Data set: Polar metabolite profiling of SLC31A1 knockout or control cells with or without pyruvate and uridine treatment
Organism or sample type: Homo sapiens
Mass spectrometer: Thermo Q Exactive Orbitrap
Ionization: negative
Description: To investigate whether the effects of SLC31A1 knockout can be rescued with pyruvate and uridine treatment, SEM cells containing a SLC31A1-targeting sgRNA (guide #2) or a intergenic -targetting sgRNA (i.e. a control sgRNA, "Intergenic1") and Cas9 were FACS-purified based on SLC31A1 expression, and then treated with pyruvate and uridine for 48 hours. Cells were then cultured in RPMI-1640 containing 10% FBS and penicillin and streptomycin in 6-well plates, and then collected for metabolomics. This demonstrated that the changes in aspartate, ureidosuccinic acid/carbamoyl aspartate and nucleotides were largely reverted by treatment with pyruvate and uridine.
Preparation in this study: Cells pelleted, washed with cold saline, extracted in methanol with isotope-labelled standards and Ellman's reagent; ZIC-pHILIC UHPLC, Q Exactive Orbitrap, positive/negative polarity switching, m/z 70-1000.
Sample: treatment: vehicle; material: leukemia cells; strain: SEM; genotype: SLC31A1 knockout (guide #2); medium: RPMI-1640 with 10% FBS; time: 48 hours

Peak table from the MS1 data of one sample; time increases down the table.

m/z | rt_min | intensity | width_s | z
395.028 | 9.77 | 1.2e5 | 21 | -
504.008 | 9.77 | 1.1e5 | 13 | -
421.042 | 9.77 | 9.3e4 | 7 | -
379.966 | 9.77 | 8.5e4 | 21 | -
439.053 | 9.77 | 8.0e4 | 10 | -
217.036 | 9.80 | 4.4e5 | 19 | -
88.012 | 9.80 | 3.4e5 | 13 | -
96.009 | 9.80 | 1.6e5 | 28 | -
248.078 | 9.80 | 1.6e5 | 13 | -
481.039 | 9.80 | 1.6e5 | 8 | -
598.038 | 9.80 | 1.3e5 | 10 | -
233.030 | 9.80 | 9.8e4 | 10 | -
529.085 | 9.82 | 1.3e5 | 20 | -
461.025 | 9.82 | 8.8e4 | 12 | -
347.041 | 9.82 | 1.5e6 | 3 | 1
408.048 | 9.82 | 1.5e6 | 13 | -
346.057 | 9.82 | 1.5e6 | 12 | 1
83.014 | 9.82 | 1.5e6 | 13 | -
393.048 | 9.82 | 1.4e6 | 3 | -
331.072 | 9.82 | 1.4e6 | 3 | -
335.043 | 9.82 | 1.2e6 | 3 | -
260.993 | 9.82 | 1.1e6 | 3 | -
365.054 | 9.82 | 1.1e6 | 4 | 1
71.014 | 9.82 | 1.0e6 | 7 | -
390.037 | 9.82 | 9.2e5 | 12 | -
119.035 | 9.82 | 9.1e5 | 9 | -
374.042 | 9.82 | 8.3e5 | 6 | -
275.013 | 9.82 | 8.0e5 | 3 | -
353.054 | 9.82 | 7.8e5 | 4 | -
110.991 | 9.82 | 7.1e5 | 6 | -
320.063 | 9.82 | 7.1e5 | 22 | 1
350.976 | 9.82 | 7.1e5 | 3 | -
274.000 | 9.82 | 5.7e5 | 4 | -
380.052 | 9.82 | 5.6e5 | 3 | -
152.981 | 9.82 | 4.7e5 | 16 | -
319.078 | 9.82 | 4.6e5 | 3 | -
495.079 | 9.82 | 4.6e5 | 3 | -
362.042 | 9.82 | 4.4e5 | 3 | -
381.982 | 9.82 | 4.3e5 | 42 | -
550.117 | 9.82 | 4.2e5 | 4 | -
276.073 | 9.82 | 4.0e5 | 3 | -
217.016 | 9.82 | 3.7e5 | 9 | -
306.056 | 9.82 | 3.5e5 | 3 | -
302.052 | 9.82 | 3.5e5 | 3 | 1
274.057 | 9.82 | 3.4e5 | 21 | -
319.048 | 9.82 | 3.0e5 | 3 | -
334.046 | 9.82 | 3.0e5 | 4 | -
172.958 | 9.82 | 2.9e5 | 4 | -
364.058 | 9.82 | 2.9e5 | 3 | -
197.977 | 9.82 | 2.6e5 | 13 | -
338.073 | 9.82 | 2.3e5 | 4 | -
229.036 | 9.82 | 2.3e5 | 13 | -
523.074 | 9.82 | 2.2e5 | 6 | -
511.074 | 9.82 | 2.2e5 | 7 | -
229.977 | 9.82 | 2.2e5 | 3 | -
294.083 | 9.82 | 2.1e5 | 4 | -
272.089 | 9.82 | 2.1e5 | 4 | -
123.056 | 9.82 | 2.0e5 | 45 | -
322.079 | 9.82 | 2.0e5 | 4 | -
207.051 | 9.82 | 2.0e5 | 28 | -
120.999 | 9.82 | 1.9e5 | 10 | -
285.025 | 9.82 | 1.9e5 | 4 | -
568.129 | 9.82 | 1.9e5 | 4 | -
458.903 | 9.82 | 1.9e5 | 3 | -
185.987 | 9.82 | 1.8e5 | 27 | -
125.995 | 9.82 | 1.8e5 | 4 | -
539.070 | 9.82 | 1.8e5 | 4 | -
331.031 | 9.82 | 1.8e5 | 11 | -
230.067 | 9.82 | 1.7e5 | 4 | -
405.029 | 9.82 | 1.6e5 | 15 | -
168.984 | 9.82 | 1.6e5 | 12 | -
154.981 | 9.82 | 1.6e5 | 6 | -
538.084 | 9.82 | 1.6e5 | 4 | -
168.013 | 9.82 | 1.6e5 | 9 | -
525.036 | 9.82 | 1.6e5 | 6 | -
261.073 | 9.82 | 1.6e5 | 4 | -
168.030 | 9.82 | 1.5e5 | 7 | -
140.983 | 9.82 | 1.5e5 | 21 | -
355.053 | 9.82 | 1.5e5 | 3 | -
361.040 | 9.82 | 1.4e5 | 10 | -
343.030 | 9.82 | 1.4e5 | 10 | -
229.959 | 9.82 | 1.4e5 | 4 | -
465.070 | 9.82 | 1.4e5 | 7 | -
290.990 | 9.82 | 1.3e5 | 4 | -
273.073 | 9.82 | 1.2e5 | 4 | -
371.021 | 9.82 | 1.2e5 | 4 | -
290.100 | 9.82 | 1.2e5 | 27 | -
166.055 | 9.82 | 1.2e5 | 9 | -
513.091 | 9.82 | 1.1e5 | 13 | -
557.081 | 9.82 | 1.1e5 | 4 | -
494.083 | 9.82 | 1.1e5 | 18 | -
197.913 | 9.82 | 1.1e5 | 13 | -
266.060 | 9.82 | 1.1e5 | 4 | -
483.080 | 9.82 | 1.1e5 | 16 | -
262.066 | 9.82 | 1.0e5 | 4 | -
640.030 | 9.84 | 1.4e5 | 13 | 1
658.036 | 9.84 | 8.4e4 | 12 | -
245.972 | 9.85 | 1.0e6 | 13 | -
134.047 | 9.85 | 6.0e5 | 21 | -
73.029 | 9.85 | 4.8e5 | 16 | -
130.999 | 9.85 | 3.7e5 | 22 | -
443.014 | 9.85 | 3.6e5 | 12 | 1
425.004 | 9.85 | 3.4e5 | 12 | -
136.040 | 9.85 | 2.7e5 | 310 | -
78.957 | 9.85 | 2.7e5 | 13 | -
153.991 | 9.85 | 2.4e5 | 10 | -
96.977 | 9.85 | 2.2e5 | 131 | -
466.003 | 9.85 | 1.8e5 | 16 | -
241.036 | 9.85 | 9.6e4 | 4 | -
227.202 | 9.85 | 8.1e4 | 15 | -
447.991 | 9.87 | 3.5e5 | 14 | 1
323.029 | 9.87 | 1.1e6 | 11 | 1
193.024 | 9.87 | 5.5e5 | 27 | -
228.052 | 9.87 | 4.4e5 | 15 | 1
853.059 | 9.87 | 4.0e5 | 12 | 1
131.024 | 9.87 | 3.0e5 | 18 | -
290.968 | 9.87 | 2.7e5 | 13 | -
93.035 | 9.87 | 2.0e5 | 94 | -
102.028 | 9.87 | 1.7e5 | 24 | -
441.050 | 9.87 | 1.6e5 | 16 | -
165.067 | 9.87 | 1.5e5 | 39 | -
129.030 | 9.87 | 1.4e5 | 42 | -
515.056 | 9.87 | 1.3e5 | 9 | -
158.925 | 9.87 | 1.2e5 | 9 | -
382.081 | 9.87 | 1.0e5 | 16 | -
423.115 | 9.87 | 1.0e5 | 28 | -
329.052 | 9.87 | 9.6e4 | 21 | -
103.040 | 9.87 | 8.8e4 | 10 | -
154.047 | 9.87 | 8.0e4 | 10 | -
533.066 | 9.89 | 9.8e4 | 10 | -
83.014 | 9.90 | 1.5e6 | 12 | -
402.061 | 9.90 | 9.7e5 | 14 | 1
578.961 | 9.90 | 3.6e5 | 24 | 1
147.036 | 9.90 | 3.4e5 | 13 | -
177.041 | 9.90 | 3.3e5 | 16 | -
294.050 | 9.90 | 3.2e5 | 11 | 1
421.073 | 9.90 | 2.1e5 | 13 | 1
191.028 | 9.90 | 2.1e5 | 24 | -
368.009 | 9.90 | 1.4e5 | 13 | -
152.035 | 9.90 | 1.4e5 | 26 | -
146.983 | 9.90 | 1.2e5 | 10 | -
190.950 | 9.90 | 1.0e5 | 9 | -
185.009 | 9.90 | 1.0e5 | 19 | -
236.998 | 9.90 | 1.0e5 | 7 | -
170.010 | 9.90 | 1.0e5 | 42 | -
145.051 | 9.90 | 9.7e4 | 9 | -
541.085 | 9.90 | 9.5e4 | 13 | -
343.078 | 9.90 | 8.9e4 | 29 | -
512.089 | 9.90 | 8.6e4 | 15 | -
465.090 | 9.90 | 8.5e4 | 12 | -
446.075 | 9.90 | 7.7e4 | 12 | -
318.095 | 9.92 | 1.8e5 | 13 | -
608.080 | 9.92 | 1.5e5 | 9 | 1
387.058 | 9.92 | 9.6e4 | 44 | -
71.014 | 9.92 | 8.6e5 | 9 | -
302.534 | 9.92 | 4.9e5 | 12 | -
175.033 | 9.92 | 1.2e5 | 15 | -
258.039 | 9.92 | 1.1e5 | 11 | -
149.046 | 9.92 | 1.1e5 | 19 | -
177.004 | 9.92 | 1.1e5 | 7 | -
197.913 | 9.92 | 7.8e4 | 6 | -
607.079 | 9.95 | 5.9e5 | 12 | -
249.026 | 9.95 | 1.6e5 | 18 | -
153.990 | 9.95 | 1.4e5 | 6 | -
208.986 | 9.95 | 1.1e5 | 10 | -
559.098 | 9.95 | 1.1e5 | 12 | 1
313.045 | 9.95 | 1.0e5 | 12 | -
160.025 | 9.95 | 8.6e4 | 10 | -
253.050 | 9.95 | 8.0e4 | 9 | -
231.051 | 9.97 | 1.5e6 | 10 | 1
424.042 | 9.97 | 7.2e5 | 13 | -
406.032 | 9.97 | 6.6e5 | 12 | -
197.996 | 9.97 | 1.8e5 | 16 | -
118.998 | 9.97 | 1.5e5 | 7 | -
613.144 | 9.97 | 1.5e5 | 12 | 1
755.081 | 9.97 | 1.3e5 | 10 | -
377.035 | 9.97 | 1.1e5 | 8 | -
185.112 | 9.97 | 9.1e4 | 9 | -
200.986 | 9.97 | 8.8e4 | 7 | -
399.057 | 9.97 | 8.6e4 | 6 | -
440.999 | 9.99 | 2.1e5 | 9 | 1
233.011 | 9.99 | 8.2e4 | 13 | -
656.026 | 10.00 | 1.2e5 | 17 | -
421.024 | 10.00 | 1.2e5 | 14 | -
202.008 | 10.00 | 9.2e4 | 15 | -
315.036 | 10.00 | 8.0e4 | 15 | -
417.053 | 10.02 | 4.6e5 | 11 | 1
399.042 | 10.02 | 6.5e5 | 13 | 1
112.988 | 10.02 | 4.4e5 | 21 | -
598.104 | 10.02 | 1.4e5 | 8 | -
163.016 | 10.02 | 1.3e5 | 6 | -
181.062 | 10.02 | 1.2e5 | 10 | -
549.094 | 10.02 | 1.2e5 | 15 | -
171.139 | 10.02 | 1.2e5 | 30 | -
118.051 | 10.02 | 9.3e4 | 14 | -
172.958 | 10.02 | 8.5e4 | 6 | -
153.946 | 10.02 | 8.0e4 | 14 | -
199.171 | 10.05 | 1.1e5 | 33 | -
112.999 | 10.05 | 9.8e4 | 9 | -
162.970 | 10.05 | 8.6e4 | 12 | -
94.030 | 10.05 | 8.0e4 | 7 | -
144.030 | 10.05 | 7.7e4 | 7 | -
634.047 | 10.07 | 3.5e5 | 14 | -
201.004 | 10.07 | 8.4e5 | 23 | -
228.997 | 10.07 | 4.3e5 | 18 | 1
251.041 | 10.07 | 1.7e5 | 29 | -
242.031 | 10.07 | 1.2e5 | 8 | -
289.069 | 10.07 | 1.1e5 | 7 | -
189.021 | 10.07 | 1.1e5 | 29 | -
452.993 | 10.07 | 9.5e4 | 10 | -
223.025 | 10.07 | 9.4e4 | 10 | -
438.982 | 10.09 | 2.1e5 | 10 | 1
422.027 | 10.10 | 1.7e6 | 10 | -
437.019 | 10.10 | 5.7e5 | 12 | 1
118.998 | 10.10 | 2.7e5 | 14 | -
456.993 | 10.10 | 1.7e5 | 9 | -
283.068 | 10.10 | 1.3e5 | 17 | -
263.089 | 10.10 | 1.2e5 | 13 | -
120.999 | 10.10 | 1.1e5 | 35 | -
635.050 | 10.10 | 8.4e4 | 13 | -
479.085 | 10.12 | 1.3e5 | 27 | -
459.001 | 10.12 | 8.9e4 | 9 | -
137.024 | 10.12 | 1.2e5 | 41 | -
171.103 | 10.12 | 9.7e4 | 21 | -
145.051 | 10.12 | 9.2e4 | 8 | -
134.025 | 10.12 | 9.0e4 | 16 | -
310.989 | 10.12 | 9.0e4 | 15 | -
455.085 | 10.15 | 1.6e5 | 9 | 1
555.064 | 10.15 | 1.1e5 | 11 | -
593.101 | 10.15 | 1.0e5 | 21 | 1
197.913 | 10.15 | 9.6e4 | 41 | -
293.176 | 10.15 | 8.1e4 | 57 | -
325.079 | 10.15 | 8.1e4 | 11 | -
426.937 | 10.15 | 7.9e4 | 7 | -
84.009 | 10.15 | 7.8e4 | 21 | -
602.989 | 10.17 | 3.1e5 | 3 | 1
259.986 | 10.17 | 2.2e5 | 6 | -
307.989 | 10.17 | 1.7e5 | 9 | -
260.993 | 10.17 | 9.0e4 | 6 | -
276.988 | 10.17 | 8.0e4 | 11 | -
347.041 | 10.17 | 4.2e5 | 12 | 1
219.176 | 10.17 | 2.2e5 | 514 | -
197.996 | 10.17 | 2.0e5 | 12 | -
172.958 | 10.17 | 1.4e5 | 12 | -
232.046 | 10.17 | 1.2e5 | 12 | -
262.057 | 10.17 | 1.0e5 | 12 | -
367.052 | 10.20 | 5.0e5 | 21 | 1
381.049 | 10.20 | 3.7e5 | 3 | -
138.986 | 10.20 | 2.9e5 | 11 | -
229.987 | 10.20 | 1.7e5 | 6 | -
175.033 | 10.20 | 1.6e5 | 9 | -
350.976 | 10.20 | 1.4e5 | 7 | -
308.981 | 10.20 | 1.3e5 | 9 | -
140.035 | 10.20 | 1.0e5 | 41 | -
161.036 | 10.20 | 1.0e5 | 35 | -
337.042 | 10.22 | 6.1e5 | 16 | 1
221.030 | 10.22 | 1.0e5 | 5 | -
366.069 | 10.22 | 8.4e4 | 44 | -
407.009 | 10.24 | 1.0e5 | 12 | -
103.004 | 10.25 | 9.3e5 | 15 | -
205.035 | 10.25 | 1.2e5 | 26 | -
399.058 | 10.25 | 1.2e5 | 14 | -
294.083 | 10.25 | 1.2e5 | 33 | -
449.075 | 10.25 | 8.8e4 | 17 | -
287.041 | 10.25 | 8.2e4 | 17 | -
115.040 | 10.25 | 7.8e4 | 15 | -
88.988 | 10.27 | 6.3e5 | 49 | -
86.025 | 10.27 | 4.0e5 | 14 | -
172.025 | 10.27 | 3.9e5 | 15 | -
431.084 | 10.27 | 3.4e5 | 24 | 1
385.026 | 10.27 | 2.3e5 | 9 | -
369.032 | 10.27 | 1.5e5 | 15 | -
107.024 | 10.27 | 1.4e5 | 17 | -
229.012 | 10.27 | 1.4e5 | 12 | -
166.054 | 10.27 | 1.0e5 | 15 | -
144.030 | 10.27 | 8.8e4 | 15 | -
407.084 | 10.29 | 5.6e5 | 38 | 1
154.004 | 10.30 | 1.5e5 | 18 | -
105.023 | 10.30 | 1.2e5 | 11 | -
146.025 | 10.30 | 1.1e5 | 39 | -
168.984 | 10.30 | 7.7e4 | 8 | -
257.982 | 10.32 | 8.6e5 | 3 | 1
337.090 | 10.32 | 8.1e4 | 27 | -
279.073 | 10.32 | 9.6e4 | 20 | -
106.023 | 10.35 | 4.8e5 | 21 | -
322.045 | 10.35 | 3.6e5 | 11 | -
350.038 | 10.35 | 1.6e5 | 14 | -
463.074 | 10.35 | 1.4e5 | 14 | 1
396.032 | 10.35 | 1.1e5 | 15 | -
139.004 | 10.35 | 9.4e4 | 23 | -
242.055 | 10.35 | 8.9e4 | 8 | -
524.000 | 10.35 | 8.7e4 | 11 | -
185.112 | 10.35 | 8.0e4 | 18 | -
224.980 | 10.35 | 7.8e4 | 9 | -
127.004 | 10.38 | 1.1e6 | 9 | 1
259.023 | 10.38 | 2.5e5 | 12 | -
133.009 | 10.38 | 2.0e5 | 6 | -
176.936 | 10.38 | 1.8e5 | 12 | -
194.947 | 10.38 | 1.8e5 | 12 | -
355.016 | 10.38 | 1.4e5 | 9 | -
304.992 | 10.38 | 1.2e5 | 9 | -
271.046 | 10.38 | 9.7e4 | 17 | -
150.002 | 10.38 | 9.6e4 | 39 | -
116.983 | 10.38 | 7.6e4 | 21 | -
319.012 | 10.40 | 1.4e6 | 7 | 1
395.028 | 10.40 | 1.1e6 | 16 | -
261.949 | 10.40 | 9.0e5 | 16 | 1
461.058 | 10.40 | 7.9e5 | 11 | -
348.026 | 10.40 | 5.2e5 | 11 | -
333.060 | 10.40 | 4.9e5 | 11 | 1
362.006 | 10.40 | 4.5e5 | 14 | -
275.022 | 10.40 | 4.2e5 | 3 | -
318.016 | 10.40 | 3.6e5 | 7 | -
394.031 | 10.40 | 2.8e5 | 15 | -
243.062 | 10.40 | 2.5e5 | 12 | -
187.025 | 10.40 | 2.4e5 | 15 | -
248.973 | 10.40 | 2.4e5 | 35 | -
376.021 | 10.40 | 2.3e5 | 16 | -
305.033 | 10.40 | 2.2e5 | 9 | -
333.028 | 10.40 | 2.1e5 | 7 | -
361.022 | 10.40 | 1.8e5 | 19 | -
321.028 | 10.40 | 1.8e5 | 18 | -
111.020 | 10.40 | 1.6e5 | 72 | -
459.078 | 10.40 | 1.6e5 | 21 | -
481.065 | 10.40 | 1.5e5 | 15 | -
389.073 | 10.40 | 1.4e5 | 18 | -
247.027 | 10.40 | 1.4e5 | 8 | -
174.947 | 10.40 | 1.2e5 | 12 | -
356.063 | 10.40 | 1.1e5 | 9 | -
365.037 | 10.40 | 1.1e5 | 9 | -
195.030 | 10.40 | 9.0e4 | 12 | -
509.059 | 10.40 | 8.7e4 | 18 | -
443.035 | 10.40 | 8.4e4 | 5 | -
231.015 | 10.40 | 8.2e4 | 15 | -
365.017 | 10.40 | 7.9e4 | 9 | -
522.976 | 10.40 | 7.8e4 | 11 | -
387.042 | 10.40 | 7.7e4 | 6 | -
345.058 | 10.43 | 5.9e5 | 11 | -
295.068 | 10.43 | 5.7e5 | 20 | 1
133.010 | 10.43 | 2.0e5 | 6 | -
309.047 | 10.43 | 1.9e5 | 26 | -
126.020 | 10.43 | 1.8e5 | 116 | -
465.091 | 10.43 | 1.6e5 | 12 | -
463.054 | 10.43 | 1.3e5 | 9 | -
437.075 | 10.43 | 9.0e4 | 9 | -
274.026 | 10.43 | 8.2e4 | 6 | -
329.052 | 10.43 | 7.6e4 | 15 | -
257.030 | 10.45 | 2.0e5 | 12 | -
507.044 | 10.45 | 1.8e5 | 8 | -
303.036 | 10.45 | 8.3e5 | 15 | 1
88.988 | 10.45 | 8.3e5 | 11 | -
273.073 | 10.45 | 6.5e5 | 11 | 1
462.061 | 10.45 | 1.9e5 | 9 | -
239.077 | 10.45 | 1.8e5 | 14 | -
365.074 | 10.45 | 1.8e5 | 35 | -
421.063 | 10.45 | 1.7e5 | 11 | -
539.070 | 10.45 | 1.7e5 | 15 | -
324.066 | 10.45 | 1.1e5 | 24 | -
521.059 | 10.45 | 9.8e4 | 13 | -
426.041 | 10.45 | 9.4e4 | 9 | -
451.053 | 10.45 | 8.5e4 | 5 | -
277.037 | 10.45 | 8.4e4 | 9 | -
521.115 | 10.47 | 1.8e5 | 15 | 1
365.054 | 10.47 | 8.6e4 | 8 | -
380.065 | 10.48 | 9.3e5 | 27 | 1
537.054 | 10.48 | 4.5e5 | 8 | 1
263.041 | 10.48 | 3.1e5 | 18 | 1
424.042 | 10.48 | 2.4e5 | 5 | -
279.036 | 10.48 | 2.2e5 | 24 | 1
379.069 | 10.48 | 2.0e5 | 27 | -
357.970 | 10.48 | 1.8e5 | 15 | -
235.046 | 10.48 | 1.7e5 | 15 | -
347.003 | 10.48 | 1.7e5 | 6 | -
326.975 | 10.48 | 1.2e5 | 21 | -
213.041 | 10.48 | 1.1e5 | 14 | -
536.058 | 10.48 | 9.8e4 | 11 | -
599.111 | 10.48 | 8.5e4 | 17 | -
143.035 | 10.48 | 8.4e4 | 11 | -
160.025 | 10.48 | 7.7e4 | 8 | -
199.171 | 10.48 | 7.6e4 | 6 | -
392.016 | 10.50 | 1.5e6 | 6 | -
168.991 | 10.50 | 1.3e6 | 11 | -
161.046 | 10.50 | 8.8e5 | 12 | -
377.015 | 10.50 | 8.8e5 | 26 | 1
323.063 | 10.50 | 8.2e5 | 29 | -
391.089 | 10.50 | 2.7e5 | 19 | -
579.103 | 10.50 | 1.6e5 | 12 | 1
221.060 | 10.50 | 1.6e5 | 5 | -
395.064 | 10.50 | 1.1e5 | 8 | -
357.047 | 10.50 | 9.4e4 | 12 | -
199.025 | 10.50 | 9.1e4 | 17 | -
88.040 | 10.50 | 7.8e4 | 9 | -
117.019 | 10.53 | 1.2e6 | 17 | -
153.990 | 10.53 | 1.8e5 | 15 | -
143.108 | 10.53 | 1.7e5 | 471 | -
149.009 | 10.53 | 1.3e5 | 14 | -
215.033 | 10.53 | 1.1e5 | 8 | -
108.992 | 10.53 | 9.3e4 | 24 | -
493.063 | 10.55 | 1.3e5 | 26 | -
222.062 | 10.55 | 1.3e5 | 12 | -
